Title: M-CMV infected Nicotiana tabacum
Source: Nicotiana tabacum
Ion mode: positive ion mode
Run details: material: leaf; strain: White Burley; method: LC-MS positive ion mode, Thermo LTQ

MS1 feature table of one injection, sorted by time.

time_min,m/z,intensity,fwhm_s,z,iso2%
5.22,717.5,1.9e4,5,-,-
5.22,981.2,1.2e4,4,-,-
5.22,457.1,5.7e4,2,-,-
5.22,354.4,3.6e4,2,-,-
5.22,794.7,1.9e4,5,-,-
5.22,725.8,1.5e4,8,-,-
5.22,350.3,1.0e4,3,-,-
5.23,379.3,3.8e4,3,-,-
5.23,882.1,2.6e4,11,1,-
5.23,342.3,1.6e4,8,-,-
5.23,904.9,1.2e4,5,-,-
5.24,397.2,4.3e4,3,-,-
5.24,373.4,1.3e4,12,-,-
5.24,364.3,1.2e4,5,-,-
5.24,491.9,1.1e4,4,-,-
5.24,719.4,1.1e4,4,-,-
5.24,683.4,5.9e4,1,1,-
5.24,649.4,4.5e4,1,-,-
5.24,344.4,3.2e4,3,-,-
5.24,437.5,3.0e4,2,-,-
5.24,307.3,2.4e4,4,-,-
5.24,363.3,2.3e4,2,-,-
5.24,871.5,1.0e4,6,-,-
5.24,261.4,1.0e4,8,-,-
5.24,762.5,1.0e4,8,-,-
5.25,880.2,3.4e4,4,-,-
5.25,330.2,3.2e4,2,-,-
5.25,793.5,1.2e4,8,-,-
5.25,458.6,1.1e4,5,-,-
5.25,308.6,1.0e4,3,-,-
5.25,425.4,1.0e4,8,-,-
5.26,607.6,3.8e4,5,-,-
5.26,856.7,2.3e4,4,1,-
5.26,277.2,2.3e4,2,-,-
5.26,724.5,2.1e4,5,-,-
5.26,759.8,1.2e4,3,-,-
5.26,380.4,1.1e4,8,-,-
5.26,414.6,1.1e4,3,-,-
5.26,740.7,1.0e4,4,-,-
5.27,695.7,2.4e4,5,-,-
5.27,478.2,1.7e4,3,-,-
5.27,666.4,5.8e4,3,1,-
5.27,672.6,3.4e4,3,1,-
5.27,385.2,3.3e4,3,-,-
5.27,306.2,3.1e4,2,-,-
5.27,769.4,2.8e4,10,-,-
5.27,665.7,1.6e4,3,-,-
5.27,765.9,1.3e4,3,-,-
5.27,741.5,1.2e4,3,-,-
5.27,243.2,1.1e4,10,-,-
5.28,383.6,3.5e4,3,-,-
5.28,355.2,3.1e4,5,-,-
5.28,429.4,2.3e4,3,1,-
5.28,629.6,1.5e4,4,-,-
5.28,739.7,1.4e4,4,-,-
5.28,497.6,1.3e4,6,-,-
5.28,427.4,1.2e4,8,-,-
5.29,723.6,3.8e4,2,-,-
5.29,674.7,3.3e4,3,-,-
5.29,718.2,2.8e4,2,-,-
5.29,491.5,1.8e4,2,-,-
5.29,738.5,1.4e4,4,-,-
5.29,948.4,1.1e4,11,-,-
5.29,389.5,5.6e4,3,1,-
5.29,269.3,2.1e4,5,-,-
5.29,907.2,2.0e4,3,-,-
5.29,679.7,1.2e4,5,-,-
5.29,751.2,1.1e4,3,-,-
5.29,714.0,1.1e4,3,-,-
5.29,657.6,1.0e4,6,-,-
5.30,267.3,1.3e4,9,-,-
5.30,642.6,1.3e4,6,-,-
5.30,954.2,1.1e4,2,-,-
5.30,918.6,1.1e4,2,-,-
5.31,966.7,1.6e4,3,-,-
5.31,904.3,1.4e4,9,-,-
5.31,921.8,1.0e4,8,-,-
5.31,327.3,4.6e4,3,-,-
5.31,314.3,2.7e4,2,-,-
5.31,618.6,2.4e4,4,-,-
5.31,601.4,2.3e4,2,-,-
5.31,337.4,2.1e4,3,-,-
5.31,286.4,1.7e4,3,-,-
5.31,879.4,1.6e4,4,-,-
5.31,914.0,1.3e4,8,-,-
5.31,858.6,1.2e4,5,-,-
5.32,294.4,2.6e4,4,-,-
5.32,639.5,2.2e4,2,-,-
5.32,313.3,1.9e4,3,-,-
5.32,648.9,1.5e4,2,-,-
5.32,713.1,1.2e4,4,-,-
5.32,723.0,1.2e4,6,-,-
5.33,293.2,5.1e4,2,-,-
5.33,149.1,4.3e4,3,-,-
5.33,880.5,2.5e4,7,-,-
5.33,883.6,1.5e4,6,-,-
5.33,276.2,1.4e4,7,-,-
5.33,649.5,1.1e4,4,-,-
5.33,310.3,2.7e4,3,-,-
5.33,965.3,2.6e4,3,-,-
5.33,613.6,1.1e4,6,-,-
5.33,688.6,1.1e4,8,-,-
5.33,788.0,1.0e4,5,-,-
5.34,571.9,1.4e4,3,-,-
5.34,858.7,1.4e4,12,-,-
5.34,855.1,1.4e4,6,-,-
5.34,536.5,1.3e4,2,-,-
5.34,977.6,1.2e4,4,-,-
5.34,623.2,1.1e4,7,-,-
5.35,288.2,6.2e4,4,-,-
5.35,673.6,2.1e4,2,-,-
5.35,122.6,2.0e4,7,-,-
5.35,775.9,2.0e4,4,-,-
5.35,682.0,1.1e4,3,-,-
5.36,421.4,3.5e4,2,1,-
5.36,601.7,1.2e4,3,-,-
5.36,668.2,1.0e4,4,-,-
5.36,200.3,2.6e4,2,-,-
5.36,713.8,2.0e4,2,-,-
5.36,748.1,1.4e4,3,-,-
5.36,905.8,1.4e4,4,-,-
5.36,708.2,1.3e4,2,-,-
5.36,568.7,1.3e4,2,-,-
5.36,954.9,1.1e4,4,-,-
5.36,259.3,1.1e4,2,-,-
5.36,771.8,1.0e4,6,-,-
5.38,300.4,2.9e4,4,-,-
5.38,795.0,1.6e4,3,1,-
5.38,789.8,1.6e4,14,1,-
5.38,924.9,1.3e4,5,-,-
5.38,944.7,1.2e4,5,-,-
5.38,793.9,1.2e4,3,-,-
5.38,386.6,1.1e4,4,-,-
5.38,275.3,1.1e4,7,-,-
5.38,788.7,1.0e4,8,-,-
5.39,834.6,3.8e4,6,-,-
5.39,322.3,3.0e4,2,-,-
5.39,959.9,2.9e4,6,-,-
5.39,387.4,2.4e4,2,-,-
5.39,423.3,2.3e4,4,-,-
5.39,393.5,1.9e4,4,-,-
5.39,368.6,1.7e4,2,-,-
5.39,639.7,1.5e4,8,-,-
5.39,388.3,1.5e4,5,-,-
5.39,892.8,1.5e4,2,-,-
5.39,445.4,1.5e4,5,-,-
5.39,715.5,1.5e4,4,-,-
5.39,385.6,1.3e4,1,-,-
5.39,853.6,1.2e4,3,-,-
5.39,777.0,1.2e4,4,-,-
5.39,824.5,1.1e4,2,-,-
5.39,743.9,1.0e4,8,-,-
5.39,831.8,1.0e4,12,-,-
5.39,369.4,4.5e4,2,1,-
5.39,353.4,2.8e4,3,-,-
5.39,906.3,2.0e4,6,-,-
5.39,719.7,2.0e4,3,1,-
5.39,491.6,1.7e4,1,-,-
5.39,757.4,1.7e4,2,-,-
5.39,743.6,1.5e4,5,-,-
5.39,784.6,1.4e4,12,-,-
5.39,911.8,1.3e4,14,1,-
5.39,772.6,1.2e4,2,-,-
5.40,95.5,4.4e4,8,-,-
5.40,693.7,4.0e4,4,-,-
5.40,506.3,3.6e4,1,1,-
5.40,751.8,2.6e4,2,-,-
5.40,395.4,2.2e4,4,-,-
5.40,714.8,2.1e4,2,-,-
5.40,927.9,1.6e4,4,1,-
5.40,676.9,1.2e4,2,-,-
5.40,681.6,1.1e4,4,1,-
5.41,638.7,4.7e4,6,-,-
5.41,881.5,3.2e4,11,-,-
5.41,717.5,2.4e4,3,-,-
5.41,398.3,1.5e4,2,-,-
5.41,583.1,1.2e4,6,-,-
5.41,821.9,1.2e4,5,-,-
5.41,463.3,1.2e4,3,-,-
5.41,852.7,1.1e4,3,-,-
5.41,901.1,1.1e4,4,-,-
5.41,960.5,5.1e4,5,1,-
5.41,882.0,3.0e4,5,-,-
5.41,578.4,2.2e4,1,-,-
5.41,881.1,2.2e4,2,-,-
5.41,215.3,2.1e4,2,-,-
5.41,650.8,1.7e4,3,-,-
5.41,605.8,1.3e4,17,-,-
5.41,953.7,1.2e4,15,-,-
5.41,867.9,1.1e4,4,-,-
5.41,679.8,1.1e4,3,-,-
5.41,926.7,1.0e4,4,-,-
5.42,718.1,1.9e4,3,-,-
5.42,723.6,1.8e4,3,-,-
5.42,600.7,1.6e4,4,-,-
5.42,865.9,1.1e4,5,-,-
5.42,462.0,1.0e4,8,-,-
5.43,518.5,3.9e4,2,-,-
5.43,696.7,3.2e4,2,-,-
5.43,860.7,2.4e4,5,-,-
5.43,663.6,2.4e4,2,-,-
5.43,902.7,2.0e4,6,-,-
5.43,965.2,1.6e4,3,-,-
5.43,877.8,1.5e4,6,-,-
5.43,675.7,1.5e4,3,-,-
5.43,739.8,1.4e4,3,1,-
5.43,479.6,1.3e4,2,-,-
5.43,890.8,1.2e4,6,-,-
5.43,476.4,1.2e4,3,-,-
5.43,823.8,1.1e4,6,-,-
5.43,934.6,5.6e4,5,-,-
5.43,930.7,1.6e4,3,-,-
5.43,808.8,1.4e4,5,-,-
5.43,737.7,1.3e4,5,-,-
5.43,691.2,1.3e4,7,-,-
5.44,882.7,2.2e4,11,-,-
5.44,631.8,1.9e4,3,-,-
5.44,689.9,1.6e4,2,-,-
5.44,826.5,1.1e4,4,-,-
5.45,353.4,3.0e4,2,-,-
5.45,797.9,1.7e4,3,-,-
5.45,945.7,1.7e4,8,1,-
5.45,809.5,1.5e4,3,-,-
5.46,319.4,2.9e4,5,-,-
5.46,794.5,2.7e4,1,-,-
5.46,298.4,2.6e4,5,-,-
5.46,314.1,1.9e4,3,-,-
5.46,258.3,1.9e4,2,-,-
5.46,773.1,1.1e4,4,-,-
5.46,268.2,4.3e4,2,-,-
5.46,518.7,3.0e4,1,-,-
5.46,833.8,2.9e4,2,-,-
5.46,817.8,2.6e4,7,-,-
5.46,697.7,2.0e4,4,1,-
5.46,931.2,1.6e4,2,-,-
5.46,720.9,1.1e4,4,-,-
5.47,702.6,5.1e4,2,-,-
5.47,751.7,2.8e4,4,1,-
5.47,864.7,2.5e4,6,-,-
5.47,332.4,2.1e4,2,-,-
5.47,935.5,1.9e4,7,-,-
5.47,853.8,1.8e4,8,1,-
5.47,996.5,1.8e4,2,-,-
5.47,593.6,1.7e4,2,-,-
5.47,644.4,1.4e4,9,-,-
5.47,712.5,1.1e4,3,-,-
5.48,315.5,3.3e4,2,-,-
5.48,863.9,3.2e4,5,1,-
5.48,591.6,2.6e4,5,1,-
5.48,367.3,2.5e4,2,1,-
5.48,641.8,1.9e4,9,-,-
5.48,809.7,1.5e4,11,-,-
5.48,313.5,1.4e4,5,-,-
5.48,714.4,1.1e4,6,-,-
5.48,321.4,5.8e4,4,-,-
5.48,902.6,3.2e4,2,-,-
5.48,397.2,2.9e4,2,-,-
5.48,233.2,2.8e4,2,-,-
5.48,338.4,2.6e4,2,-,-
5.48,606.9,2.2e4,2,-,-
5.48,862.8,2.2e4,13,-,-
5.48,231.4,2.2e4,2,-,-
5.48,629.2,2.1e4,1,-,-
5.48,215.3,1.7e4,2,-,-
5.48,576.6,1.5e4,2,-,-
5.48,541.7,1.4e4,5,-,-
5.48,857.7,1.2e4,5,-,-
5.48,684.4,1.2e4,3,-,-
5.48,930.7,1.2e4,4,-,-
5.48,407.4,1.1e4,4,-,-
5.48,656.7,1.1e4,2,-,-
5.48,444.4,1.1e4,2,-,-
5.49,684.0,2.4e4,4,-,-
5.49,615.6,1.8e4,5,1,-
5.49,818.8,1.2e4,9,-,-
5.49,754.7,1.2e4,6,-,-
5.49,614.5,1.0e4,3,-,-
5.50,695.8,3.7e4,2,-,-
5.50,696.8,3.1e4,2,-,-
5.50,901.7,2.0e4,6,-,-
5.50,775.8,1.9e4,4,-,-
5.50,877.8,1.7e4,5,-,-
5.50,664.6,1.7e4,3,1,-
5.50,811.8,1.6e4,4,-,-
5.50,995.4,1.6e4,5,-,-
5.50,687.7,1.6e4,2,-,-
5.50,997.3,1.4e4,3,-,-
5.50,911.7,1.3e4,4,-,-
5.50,617.7,1.3e4,6,-,-
5.50,690.6,1.2e4,2,-,-
5.50,589.8,1.2e4,4,-,-
5.50,813.8,1.1e4,11,-,-
5.50,357.3,1.1e4,4,-,-
5.50,443.4,1.1e4,3,-,-
5.50,283.4,1.0e4,6,-,-
5.50,845.8,4.6e4,4,1,-
5.50,542.6,4.4e4,2,-,-
5.50,861.8,3.6e4,6,-,-
5.50,777.7,2.7e4,3,-,-
5.50,924.7,2.5e4,6,-,-
5.50,819.9,2.4e4,6,1,-
5.50,815.8,2.0e4,8,1,-
5.50,610.3,2.0e4,4,-,-
5.50,612.4,1.9e4,4,-,-
5.50,327.5,1.9e4,2,-,-
5.50,742.6,1.8e4,2,-,-
5.50,776.7,1.7e4,3,-,-
5.50,855.8,1.4e4,8,-,-
5.50,814.8,1.3e4,6,-,-
5.50,688.7,1.2e4,4,-,-
5.50,710.7,1.2e4,4,1,-
5.50,730.5,1.0e4,2,1,-
5.51,318.3,5.8e4,5,-,-
5.51,963.9,4.2e4,7,1,-
5.51,837.6,4.0e4,2,1,-
5.51,746.7,3.8e4,2,-,-
5.51,393.4,3.7e4,2,-,-
5.51,642.4,2.1e4,6,1,-
5.51,394.4,1.8e4,2,-,-
5.51,897.8,1.7e4,3,-,-
5.51,647.7,1.7e4,5,-,-
5.51,736.8,1.6e4,3,-,-
5.51,808.0,1.5e4,5,-,-
5.51,806.8,1.4e4,9,-,-
5.51,779.1,1.4e4,3,-,-
5.51,949.8,1.4e4,4,-,-
5.51,916.6,1.1e4,11,-,-
5.51,868.6,1.1e4,3,-,-
5.51,975.9,1.1e4,4,-,-
5.52,659.6,5.8e4,2,-,-
5.52,601.5,5.5e4,4,1,-
5.52,553.9,4.3e4,1,-,-
5.52,384.4,3.5e4,2,-,-
5.52,839.6,3.0e4,7,1,-
5.52,679.8,2.4e4,2,1,-
5.52,923.7,2.3e4,3,-,-
5.52,842.0,2.2e4,2,-,-
5.52,791.7,1.9e4,5,-,-
5.52,623.7,1.9e4,2,-,-
5.52,918.7,1.8e4,7,-,-
5.52,836.7,1.6e4,3,-,-
5.52,827.8,1.6e4,6,-,-
5.52,865.8,1.5e4,7,-,-
5.52,930.0,1.5e4,16,-,-
5.52,808.9,1.5e4,3,-,-
5.52,928.7,1.3e4,5,-,-
5.52,426.3,1.3e4,4,-,-
5.52,774.6,1.3e4,5,-,-
5.52,430.7,1.2e4,2,-,-
5.52,852.8,1.1e4,4,-,-
5.52,892.6,1.1e4,2,-,-
5.52,847.8,5.9e4,4,-,-
5.52,677.7,5.3e4,2,1,-
5.52,583.5,3.9e4,4,-,-
5.52,859.8,3.0e4,6,-,-
5.52,651.7,2.4e4,4,-,-
5.52,534.2,2.4e4,3,-,-
5.52,361.8,2.2e4,2,-,-
5.52,685.7,2.1e4,8,-,-
5.52,798.6,2.0e4,3,-,-
5.52,882.5,1.9e4,3,-,-
5.52,810.7,1.9e4,7,-,-
5.52,590.6,1.7e4,2,-,-
5.52,916.0,1.6e4,5,-,-
5.52,878.8,1.4e4,6,-,-
5.52,720.5,1.3e4,6,-,-
5.52,822.8,1.3e4,4,1,-
5.52,707.8,1.1e4,2,-,-
5.53,445.5,2.8e4,3,1,-
5.53,326.4,2.2e4,2,-,-
5.53,371.3,2.2e4,3,-,-
5.53,850.6,2.0e4,4,1,-
5.53,672.3,2.0e4,1,-,-
5.53,867.5,1.9e4,4,-,-
5.53,565.1,1.8e4,3,-,-
5.53,928.3,1.7e4,3,-,-
5.53,706.2,1.5e4,5,-,-
5.53,607.5,1.3e4,2,-,-
5.53,502.6,1.0e4,4,-,-
5.54,691.8,5.1e4,2,1,19
5.54,370.3,5.1e4,2,-,-
5.54,323.4,4.7e4,5,-,-
5.54,718.4,3.2e4,2,-,-
5.54,375.5,2.7e4,3,-,-
5.54,715.7,2.4e4,2,-,-
5.54,906.7,1.8e4,2,-,-
5.54,376.5,1.6e4,3,-,-
5.54,856.5,1.5e4,2,-,-
5.54,546.5,1.3e4,3,-,-
5.54,899.4,1.2e4,5,-,-
5.54,419.5,1.1e4,3,-,-
5.54,458.5,1.1e4,4,-,-
5.54,414.5,1.1e4,5,-,-
5.55,599.6,3.8e4,3,-,-
5.55,904.8,2.8e4,6,-,-
5.55,336.6,2.7e4,1,-,-
5.55,328.4,1.8e4,8,-,-
5.55,686.6,1.5e4,4,-,-
5.55,786.7,1.3e4,4,-,-
5.55,689.8,1.3e4,2,-,-
